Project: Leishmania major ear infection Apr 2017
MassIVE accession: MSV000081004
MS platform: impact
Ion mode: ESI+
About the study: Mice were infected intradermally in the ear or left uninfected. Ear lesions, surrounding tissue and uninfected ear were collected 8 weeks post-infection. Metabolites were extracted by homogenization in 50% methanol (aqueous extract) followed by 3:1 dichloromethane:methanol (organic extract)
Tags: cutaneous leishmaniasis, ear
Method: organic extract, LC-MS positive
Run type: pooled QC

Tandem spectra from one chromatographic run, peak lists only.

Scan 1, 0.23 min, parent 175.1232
175.1230 (999), 130.1024 (312), 116.0747 (234), 158.0958 (152), 87.0013 (92), 125.0103 (84), 84.0844 (63), 84.9661 (43), 133.1045 (41), 105.0073 (39)

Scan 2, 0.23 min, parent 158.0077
97.0139 (999), 142.9882 (666), 106.9968 (505), 79.0051 (470), 133.9824 (470), 125.0105 (456), 140.1475 (336), 111.0805 (216), 90.9563 (205), 124.9757 (199)

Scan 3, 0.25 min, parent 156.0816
110.0774 (999), 83.0676 (483), 93.0520 (217), 156.0810 (141), 82.0595 (109), 111.0802 (61), 94.0535 (59), 125.0058 (56), 84.0712 (54), 97.0173 (54)

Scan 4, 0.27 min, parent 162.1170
162.1181 (999), 103.0447 (396), 85.0368 (350), 102.0978 (290), 84.9664 (162), 84.0536 (137), 79.0087 (48), 116.9910 (41), 115.0288 (38), 98.9850 (36)

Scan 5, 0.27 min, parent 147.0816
84.0515 (999), 84.0881 (509), 130.0543 (222), 130.0923 (46), 85.0504 (35), 102.0624 (31), 87.0497 (28), 85.0934 (28), 85.0364 (25), 137.0445 (20)

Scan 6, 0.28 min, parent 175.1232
175.1231 (999), 130.1029 (364), 116.0765 (291), 158.0963 (97), 114.0730 (43), 84.0878 (35), 79.0036 (28), 97.0826 (27), 98.0680 (22), 88.9611 (21)

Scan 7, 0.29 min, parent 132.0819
132.0817 (999), 90.0622 (905), 87.0639 (150), 87.0858 (143), 114.0715 (97), 102.0988 (72), 88.0287 (59), 86.0730 (48), 84.0921 (42), 105.0046 (39)

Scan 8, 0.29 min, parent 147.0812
84.0516 (999), 84.0879 (364), 130.0556 (111), 85.0553 (65), 102.0632 (48), 86.0674 (22), 130.0912 (20), 87.0504 (17), 106.9964 (15), 102.9768 (14)

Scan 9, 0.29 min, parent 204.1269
85.0358 (999), 204.1277 (346), 84.9660 (123), 86.0379 (105), 84.0870 (92), 154.9912 (41), 174.9953 (41), 145.0544 (38), 88.0475 (37), 106.9619 (37)

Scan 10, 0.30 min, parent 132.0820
90.0615 (999), 132.0828 (967), 87.0617 (228), 88.0273 (199), 84.9664 (174), 86.0678 (71), 102.0980 (54), 87.0847 (44), 114.0748 (39), 119.9238 (37)

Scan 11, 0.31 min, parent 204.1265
85.0355 (999), 86.0400 (166), 204.1302 (155), 84.9654 (152), 158.9949 (138), 174.9883 (113), 120.9884 (89), 84.0516 (88), 160.9941 (80), 184.9723 (77)

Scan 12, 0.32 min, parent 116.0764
116.0762 (999), 74.9375 (122), 104.0044 (44), 84.0488 (36), 95.9575 (33), 93.0511 (28), 79.0011 (26), 74.9607 (23), 84.9659 (20), 80.9632 (19)

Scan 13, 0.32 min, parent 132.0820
90.0617 (999), 132.0817 (516), 87.0615 (261), 84.9680 (168), 87.0873 (95), 86.1047 (75), 102.9803 (74), 90.9123 (67), 84.0505 (44), 85.0909 (44)

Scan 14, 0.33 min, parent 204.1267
85.0354 (999), 174.9871 (249), 184.9725 (146), 204.1254 (146), 84.9678 (144), 173.0078 (132), 160.9941 (107), 172.9572 (107), 84.0526 (105), 102.9785 (102)

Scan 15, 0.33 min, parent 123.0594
123.0603 (999), 80.0571 (971), 96.0510 (301), 97.0163 (217), 94.0534 (156), 95.0548 (140), 113.0084 (136), 80.9478 (124), 104.0024 (124), 78.0406 (116)

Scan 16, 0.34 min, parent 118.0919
118.0918 (999), 104.0025 (337), 94.9976 (92), 103.9865 (85), 77.0061 (49), 115.0091 (36), 96.0760 (35), 84.9669 (32), 79.0892 (26), 76.9346 (23)

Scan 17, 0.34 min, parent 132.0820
132.0817 (999), 90.0614 (716), 84.9668 (350), 85.0512 (254), 86.1022 (167), 84.0884 (104), 106.0002 (85), 87.0016 (73), 104.0063 (73), 114.0712 (69)

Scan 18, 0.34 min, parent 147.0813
84.0515 (999), 84.0877 (503), 84.9672 (368), 130.0535 (101), 130.0940 (101), 102.0605 (87), 85.0547 (69), 93.0210 (68), 85.0353 (65), 86.0663 (59)

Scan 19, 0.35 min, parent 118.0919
118.0903 (999), 104.0019 (334), 94.9974 (233), 84.9678 (113), 97.0004 (109), 113.0056 (101), 101.8677 (99), 91.0608 (85), 86.9748 (51), 76.9344 (44)

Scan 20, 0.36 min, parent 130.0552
84.0512 (999), 130.0553 (203), 84.9671 (132), 84.0884 (118), 90.0600 (69), 104.0018 (60), 95.0009 (50), 102.9757 (47), 85.0538 (41), 85.9923 (35)

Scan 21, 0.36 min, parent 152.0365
134.9474 (999), 97.0157 (427), 128.0239 (394), 105.0098 (335), 119.0099 (276), 125.0111 (270), 104.0059 (243), 107.0250 (223), 114.0082 (223), 92.9569 (210)

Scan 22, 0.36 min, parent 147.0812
84.0507 (999), 84.0883 (441), 84.9658 (243), 130.0541 (198), 91.0604 (69), 97.9728 (64), 102.9738 (64), 140.0117 (54), 118.0670 (47), 136.9417 (47)

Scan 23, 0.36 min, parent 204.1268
85.0346 (999), 174.9858 (601), 84.0877 (424), 84.0478 (235), 120.9582 (185), 130.0576 (182), 133.0091 (182), 184.9716 (182), 194.9963 (182), 170.9996 (174)

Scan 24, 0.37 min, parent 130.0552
84.0513 (999), 84.9657 (116), 130.0553 (113), 104.0012 (92), 85.0546 (38), 94.9985 (32), 90.0615 (25), 84.0880 (25), 88.9582 (15), 119.0405 (13)

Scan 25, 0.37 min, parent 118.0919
118.0929 (999), 104.0027 (536), 76.9874 (231), 94.9970 (211), 91.0623 (191), 96.9985 (130), 105.0088 (126), 113.0050 (126), 114.0055 (102), 102.0628 (61)

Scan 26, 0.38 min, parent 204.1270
85.0357 (999), 174.9883 (299), 158.9888 (231), 204.1281 (231), 84.0505 (215), 156.9782 (196), 140.0107 (177), 97.0002 (148), 179.0047 (148), 84.9663 (138)

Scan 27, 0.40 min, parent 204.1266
174.9870 (999), 184.9760 (259), 85.0337 (256), 166.9682 (206), 157.0045 (182), 176.9909 (173), 186.0091 (170), 84.0891 (167), 84.0501 (162), 85.0920 (156)

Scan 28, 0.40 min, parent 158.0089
142.9890 (999), 133.9840 (767), 97.0141 (338), 125.0083 (219), 79.0034 (193), 104.0005 (178), 106.9973 (176), 151.9940 (165), 124.9800 (113), 101.0028 (91)

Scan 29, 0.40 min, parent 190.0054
84.9660 (999), 84.0516 (675), 158.0159 (389), 130.0546 (354), 174.9756 (290), 140.0057 (252), 102.9761 (222), 130.0921 (209), 140.9728 (201), 120.9819 (184)

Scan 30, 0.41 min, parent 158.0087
142.9892 (999), 133.9843 (639), 79.0034 (270), 125.0083 (228), 106.9999 (223), 124.9783 (207), 97.0135 (171), 152.9555 (167), 115.9746 (108), 97.9758 (107)

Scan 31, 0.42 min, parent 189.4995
84.9653 (999), 84.0507 (636), 158.9798 (321), 174.9825 (265), 102.9769 (230), 158.0174 (220), 176.0263 (183), 134.9467 (167), 121.9713 (159), 176.9897 (140)

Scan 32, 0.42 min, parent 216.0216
84.9666 (999), 84.0516 (669), 102.9755 (454), 167.9994 (250), 184.9708 (219), 158.0177 (215), 176.0306 (215), 162.0351 (212), 174.9947 (208), 130.0531 (166)

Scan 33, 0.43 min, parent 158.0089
142.9895 (999), 133.9844 (737), 124.9791 (364), 97.0121 (258), 79.0046 (201), 125.0065 (176), 103.9994 (144), 115.9742 (121), 134.9461 (119), 134.9783 (98)

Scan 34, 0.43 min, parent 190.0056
84.9664 (999), 84.0531 (715), 152.9618 (266), 158.0142 (257), 140.0076 (245), 121.9972 (242), 174.9772 (218), 170.9889 (212), 156.9547 (165), 100.9764 (161)

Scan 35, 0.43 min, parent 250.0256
234.9525 (999), 216.9474 (278), 176.0322 (267), 140.0062 (256), 84.0498 (220), 198.9258 (220), 84.9681 (216), 212.9258 (202), 218.9586 (202), 230.9315 (198)

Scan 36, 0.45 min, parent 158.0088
142.9891 (999), 133.9858 (668), 124.9793 (379), 97.0127 (233), 125.0092 (217), 152.9575 (180), 134.9895 (155), 79.0036 (150), 143.9900 (146), 106.9960 (115)

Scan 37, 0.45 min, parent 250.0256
234.9543 (999), 158.0182 (389), 212.9212 (234), 84.0519 (190), 216.9454 (177), 84.9683 (136), 84.0879 (130), 153.0349 (123), 230.9264 (120), 226.9566 (117)

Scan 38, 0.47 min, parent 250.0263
234.9562 (999), 158.0183 (223), 122.0017 (127), 84.0873 (119), 174.9917 (99), 216.9438 (94), 167.9805 (91), 143.0073 (84), 220.0464 (84), 84.0421 (81)

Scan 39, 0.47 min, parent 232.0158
84.9661 (999), 158.0164 (921), 140.0076 (636), 176.0318 (547), 186.0136 (330), 84.0502 (320), 102.9756 (279), 121.9952 (248), 167.9986 (248), 188.9898 (221)

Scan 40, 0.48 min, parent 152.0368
110.0410 (999), 134.9473 (669), 136.0214 (480), 84.0515 (407), 79.0063 (359), 97.0133 (335), 81.0194 (310), 128.0520 (281), 105.0087 (262), 100.0288 (252)

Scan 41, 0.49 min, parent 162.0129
142.9889 (999), 84.9657 (580), 133.9846 (543), 84.0508 (444), 152.9565 (340), 124.9816 (207), 134.9445 (178), 102.9759 (166), 104.0221 (158), 107.9977 (149)

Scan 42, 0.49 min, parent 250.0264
234.9552 (999), 158.0215 (210), 216.9486 (157), 172.9679 (94), 121.9937 (88), 203.9392 (67), 234.9208 (67), 84.9576 (64), 136.9376 (58), 139.9989 (58)

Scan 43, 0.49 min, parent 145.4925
142.9891 (999), 133.9847 (723), 84.0519 (593), 84.9664 (271), 104.0043 (203), 94.9974 (181), 115.9698 (140), 106.9690 (131), 97.9996 (128), 130.0633 (102)

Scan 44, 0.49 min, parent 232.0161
84.9670 (999), 140.0076 (920), 158.0169 (609), 176.0280 (432), 216.9500 (335), 86.1020 (330), 121.9962 (302), 204.9521 (302), 168.9291 (260), 102.9765 (251)

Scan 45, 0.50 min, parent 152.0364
110.0396 (999), 134.9492 (525), 79.0085 (341), 116.9366 (341), 97.0009 (284), 135.0340 (275), 84.0508 (251), 133.9848 (246), 86.9989 (213), 123.0224 (189)

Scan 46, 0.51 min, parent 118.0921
104.0015 (999), 118.0907 (254), 113.0069 (215), 94.9969 (165), 115.0137 (95), 98.0365 (62), 97.0003 (41), 105.0015 (41), 78.9912 (36), 85.9941 (31)

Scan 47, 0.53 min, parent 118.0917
104.0025 (999), 94.9959 (616), 118.0956 (157), 113.0108 (131), 97.0014 (126), 78.9921 (109), 76.9892 (100), 95.9977 (97), 85.9939 (95), 105.9862 (78)

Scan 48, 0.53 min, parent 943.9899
943.9874 (999), 578.2938 (150), 554.8239 (139), 723.0229 (128), 707.7603 (102), 169.9861 (98), 666.8176 (98), 770.3185 (98), 573.2577 (95), 736.7977 (91)

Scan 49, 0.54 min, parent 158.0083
142.9899 (999), 133.9846 (674), 97.0137 (283), 125.0073 (254), 106.9980 (208), 79.0051 (158), 106.9696 (103), 134.9472 (95), 104.0008 (89), 90.9561 (81)

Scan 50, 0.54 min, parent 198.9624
174.9779 (999), 170.9690 (599), 84.9662 (466), 156.9740 (444), 176.9837 (385), 84.0503 (355), 138.9698 (329), 152.9565 (322), 158.9756 (281), 194.9962 (248)

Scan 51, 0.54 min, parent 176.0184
84.9670 (999), 134.9465 (309), 156.9748 (298), 170.9665 (231), 138.9582 (222), 97.0086 (217), 84.0519 (142), 86.0135 (139), 158.1116 (113), 99.9619 (107)

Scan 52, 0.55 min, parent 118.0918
104.0031 (999), 118.0917 (345), 97.0035 (287), 94.9991 (218), 105.0031 (181), 113.0124 (141), 115.0132 (97), 79.0094 (95), 78.9750 (76), 85.9919 (72)

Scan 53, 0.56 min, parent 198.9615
174.9823 (999), 152.9567 (403), 176.9851 (380), 84.0501 (304), 84.9645 (304), 194.9940 (266), 192.9872 (216), 156.9811 (206), 97.0131 (178), 170.9661 (174)

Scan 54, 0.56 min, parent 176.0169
84.9667 (999), 156.9680 (821), 125.0096 (584), 79.0043 (415), 106.9971 (363), 97.0108 (359), 170.9683 (316), 147.0032 (199), 101.0042 (186), 152.9583 (160)

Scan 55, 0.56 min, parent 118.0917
104.0026 (999), 94.9976 (228), 118.0925 (177), 97.0020 (123), 76.9880 (72), 78.9909 (70), 85.9905 (53), 74.9617 (41), 114.0106 (38), 95.9952 (35)

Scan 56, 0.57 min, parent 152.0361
134.9501 (999), 97.0144 (327), 105.0088 (256), 116.9350 (242), 128.9884 (231), 79.0048 (220), 110.0387 (188), 101.0197 (164), 113.9694 (153), 114.0327 (124)

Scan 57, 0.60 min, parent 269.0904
137.0511 (999), 136.0671 (289), 110.0417 (126), 119.0422 (106), 138.0527 (42), 234.9568 (39), 152.0608 (38), 128.0491 (33), 84.9662 (31), 172.9570 (30)

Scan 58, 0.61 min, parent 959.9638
959.9616 (999), 758.0900 (212), 921.9955 (212), 159.0308 (197), 717.3197 (172), 247.9280 (167), 796.6386 (162), 792.6377 (157), 229.9301 (138), 614.7544 (138)

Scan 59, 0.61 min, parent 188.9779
84.9666 (999), 174.9821 (349), 170.9745 (252), 120.9886 (209), 152.9521 (184), 177.9955 (179), 124.0434 (175), 104.0619 (155), 181.1110 (155), 84.0880 (150)

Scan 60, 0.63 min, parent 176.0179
84.9655 (999), 156.9684 (548), 97.0110 (311), 170.9674 (289), 152.9590 (285), 102.9764 (267), 172.9722 (245), 125.0077 (232), 138.9568 (228), 88.9591 (223)

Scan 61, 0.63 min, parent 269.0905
137.0505 (999), 136.0667 (117), 110.0404 (103), 138.0540 (50), 119.0414 (44), 84.9657 (35), 152.0606 (28), 94.0453 (26), 228.9060 (17), 128.0553 (16)

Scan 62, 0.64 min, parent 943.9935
943.9846 (999), 159.0320 (298), 135.0057 (253), 599.8163 (213), 616.7161 (195), 590.0831 (164), 811.2503 (146), 332.1247 (138), 739.1260 (138), 563.2090 (129)

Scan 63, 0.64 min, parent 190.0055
84.9668 (999), 102.9762 (196), 174.9775 (175), 168.9322 (159), 170.9679 (153), 141.9715 (110), 176.9811 (95), 138.0168 (89), 151.0349 (86), 142.0721 (83)

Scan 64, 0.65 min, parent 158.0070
142.9893 (999), 133.9841 (482), 124.9799 (162), 97.0146 (133), 106.9693 (126), 125.0068 (114), 115.9750 (98), 104.0021 (83), 79.0043 (83), 97.9734 (77)

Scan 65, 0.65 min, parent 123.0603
123.0603 (999), 80.0586 (811), 85.9915 (382), 84.9676 (323), 99.0067 (306), 89.0244 (247), 106.0540 (217), 83.0585 (206), 78.0276 (176), 97.0016 (159)

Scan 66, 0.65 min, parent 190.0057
84.9680 (999), 102.9756 (387), 84.0904 (177), 134.9488 (162), 152.9585 (141), 85.0550 (120), 174.9833 (120), 84.0445 (117), 136.9566 (105), 86.9755 (96)

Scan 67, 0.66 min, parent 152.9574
152.9576 (999), 134.9460 (844), 79.0052 (621), 97.0162 (523), 135.0347 (393), 125.0078 (378), 116.9378 (336), 128.9895 (310), 92.0547 (285), 147.0033 (264)

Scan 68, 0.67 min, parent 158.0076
142.9894 (999), 133.9853 (452), 124.9803 (131), 97.0135 (122), 143.9890 (117), 115.9769 (96), 104.0043 (94), 125.0078 (69), 152.9574 (59), 79.0075 (53)

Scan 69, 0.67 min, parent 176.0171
84.9674 (999), 156.9668 (671), 152.9579 (342), 138.9535 (252), 79.0039 (199), 125.0102 (186), 88.9611 (146), 97.0142 (139), 170.9615 (133), 124.0203 (129)

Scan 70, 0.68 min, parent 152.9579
134.9469 (999), 152.9576 (638), 79.0032 (351), 97.0138 (283), 104.0006 (220), 118.0487 (191), 116.9355 (188), 92.9056 (138), 144.9837 (117), 82.0496 (113)

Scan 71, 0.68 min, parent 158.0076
142.9898 (999), 133.9843 (594), 124.9794 (198), 104.0022 (174), 143.9877 (133), 97.0112 (109), 79.0055 (90), 152.9581 (75), 78.9909 (67), 115.9753 (66)

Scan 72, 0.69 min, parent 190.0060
84.9673 (999), 102.9777 (297), 152.9558 (190), 168.9309 (180), 116.9720 (174), 86.1041 (164), 134.9484 (154), 170.9688 (154), 120.9854 (134), 120.0861 (124)

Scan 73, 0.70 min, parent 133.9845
133.9850 (999), 116.9370 (253), 124.9805 (245), 115.9723 (155), 104.0013 (146), 79.0025 (102), 78.9919 (67), 92.9558 (66), 123.0166 (58), 96.9988 (51)

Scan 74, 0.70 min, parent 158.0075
142.9896 (999), 133.9859 (817), 79.0038 (174), 104.0006 (142), 97.0099 (131), 115.9743 (130), 143.9865 (98), 134.9842 (92), 124.9781 (88), 125.0100 (83)

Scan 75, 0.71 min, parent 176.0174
84.9666 (999), 156.9677 (833), 107.0005 (421), 170.9687 (403), 134.9462 (399), 158.9723 (309), 138.9708 (260), 102.9763 (242), 144.9846 (233), 97.0170 (219)

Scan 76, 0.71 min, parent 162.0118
142.9890 (999), 84.9665 (668), 133.9862 (549), 152.9560 (225), 104.0023 (179), 95.0023 (155), 115.9766 (152), 116.9716 (142), 78.9895 (136), 97.0040 (126)

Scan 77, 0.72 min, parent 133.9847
133.9850 (999), 104.0024 (315), 124.9789 (315), 97.0131 (155), 79.0054 (142), 94.9980 (135), 113.0057 (105), 90.9559 (74), 115.9688 (65), 87.1080 (55)

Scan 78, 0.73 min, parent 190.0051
84.9667 (999), 102.9759 (158), 174.9857 (120), 168.9323 (116), 170.9795 (112), 158.9785 (81), 152.9538 (75), 153.9744 (58), 119.9529 (56), 120.0898 (54)

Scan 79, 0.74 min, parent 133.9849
133.9846 (999), 124.9799 (193), 104.0039 (189), 115.9739 (129), 97.0137 (120), 97.0004 (87), 116.9392 (84), 125.0105 (55), 125.9789 (55), 94.9980 (47)

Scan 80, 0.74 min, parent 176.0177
84.9669 (999), 97.0148 (736), 140.9624 (585), 156.9739 (541), 79.0038 (533), 158.9726 (533), 172.9723 (526), 138.9616 (488), 135.9843 (473), 152.9576 (368)

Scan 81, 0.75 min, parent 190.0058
84.9670 (999), 186.9456 (283), 168.9336 (225), 170.9692 (205), 102.9754 (160), 152.9595 (146), 118.9479 (133), 96.0468 (114), 144.0894 (107), 85.9709 (104)

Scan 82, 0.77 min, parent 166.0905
120.0867 (999), 84.9667 (616), 103.0603 (320), 121.0904 (88), 102.9775 (84), 93.0766 (75), 79.0624 (69), 91.0609 (56), 105.0523 (52), 104.0629 (45)

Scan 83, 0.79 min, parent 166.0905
120.0865 (999), 103.0599 (362), 84.9666 (186), 79.0610 (79), 121.0898 (73), 105.0512 (56), 102.9764 (42), 93.0761 (40), 91.0588 (38), 107.0554 (38)

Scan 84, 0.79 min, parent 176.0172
156.9672 (999), 84.9658 (514), 170.9710 (405), 120.9576 (206), 134.9482 (206), 135.0033 (206), 138.9592 (206), 119.9254 (156), 125.0075 (156), 144.9891 (156)

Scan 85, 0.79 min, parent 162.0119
142.9904 (999), 133.9845 (638), 104.0005 (356), 84.9671 (255), 134.9496 (155), 94.9987 (152), 116.9772 (133), 124.9788 (128), 101.0127 (111), 102.9796 (111)

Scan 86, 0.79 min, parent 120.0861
103.0601 (999), 120.0859 (590), 97.0006 (386), 105.0511 (246), 91.0600 (217), 84.9667 (211), 78.9925 (195), 95.9944 (107), 77.0467 (91), 95.0538 (80)

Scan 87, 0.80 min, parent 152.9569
152.9564 (999), 134.9486 (702), 116.9382 (492), 97.0147 (442), 137.0371 (329), 106.9975 (326), 135.9448 (232), 132.0102 (224), 79.0068 (185), 88.9615 (174)

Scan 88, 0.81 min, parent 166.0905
120.0863 (999), 103.0604 (427), 84.9667 (231), 121.0894 (65), 93.0765 (63), 79.0613 (57), 91.0600 (54), 102.9753 (48), 105.0505 (34), 107.0554 (27)

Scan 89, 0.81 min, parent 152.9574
134.9471 (999), 152.9568 (775), 97.0144 (551), 116.9383 (439), 137.0376 (370), 135.0320 (185), 108.0018 (175), 82.0342 (166), 133.9835 (156), 101.0307 (151)

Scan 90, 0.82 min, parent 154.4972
142.9902 (999), 133.9857 (894), 104.0014 (352), 137.0407 (175), 97.0013 (164), 152.9589 (164), 78.9918 (151), 115.9750 (144), 142.9680 (126), 134.9461 (103)

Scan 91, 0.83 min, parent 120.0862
120.0875 (999), 103.0601 (980), 91.0610 (257), 84.9663 (152), 77.0464 (131), 96.9998 (105), 78.9892 (100), 105.0476 (89), 93.0761 (83), 102.0516 (71)

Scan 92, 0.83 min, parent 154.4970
142.9908 (999), 133.9839 (450), 124.9822 (150), 104.0034 (125), 94.9977 (121), 152.9571 (112), 134.9468 (74), 95.0188 (61), 97.0033 (57), 137.0402 (57)

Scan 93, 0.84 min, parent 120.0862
103.0605 (999), 120.0857 (692), 105.0507 (191), 78.9905 (158), 97.0003 (147), 91.0584 (105), 95.0553 (100), 115.0102 (86), 77.0473 (64), 84.9669 (54)

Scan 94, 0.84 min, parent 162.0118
133.9844 (999), 142.9898 (735), 84.9663 (383), 143.9916 (106), 124.9800 (104), 104.0023 (100), 144.9869 (85), 90.9551 (81), 113.0058 (77), 78.9899 (75)

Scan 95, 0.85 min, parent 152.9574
152.9556 (999), 134.9467 (673), 97.0158 (405), 79.0038 (308), 104.0013 (282), 116.9343 (255), 92.9553 (238), 76.0463 (145), 100.9821 (132), 78.9900 (128)

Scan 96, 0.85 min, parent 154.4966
142.9886 (999), 133.9858 (615), 104.0012 (207), 97.0127 (123), 124.9796 (89), 152.9540 (85), 110.9903 (67), 95.0184 (64), 125.0085 (61), 141.0623 (59)

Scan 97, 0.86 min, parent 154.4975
142.9892 (999), 133.9849 (682), 104.0010 (613), 124.9795 (328), 152.9569 (274), 94.9990 (256), 106.9699 (224), 134.9989 (115), 143.9939 (111), 103.9823 (91)

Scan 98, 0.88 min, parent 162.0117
142.9890 (999), 84.9671 (268), 133.9835 (169), 97.0017 (144), 104.0028 (139), 106.9992 (119), 78.9912 (109), 101.9553 (97), 106.9697 (85), 142.9327 (85)

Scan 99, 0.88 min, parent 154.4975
142.9907 (999), 133.9846 (626), 124.9785 (166), 115.9745 (130), 104.0048 (100), 152.9564 (84), 136.9410 (80), 135.9480 (71), 143.1231 (71), 122.0248 (70)

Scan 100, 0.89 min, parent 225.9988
174.9898 (999), 84.9681 (750), 184.9723 (678), 156.9791 (369), 138.9687 (214), 134.9620 (201), 142.9753 (197), 188.9784 (197), 152.9576 (184), 136.9596 (180)
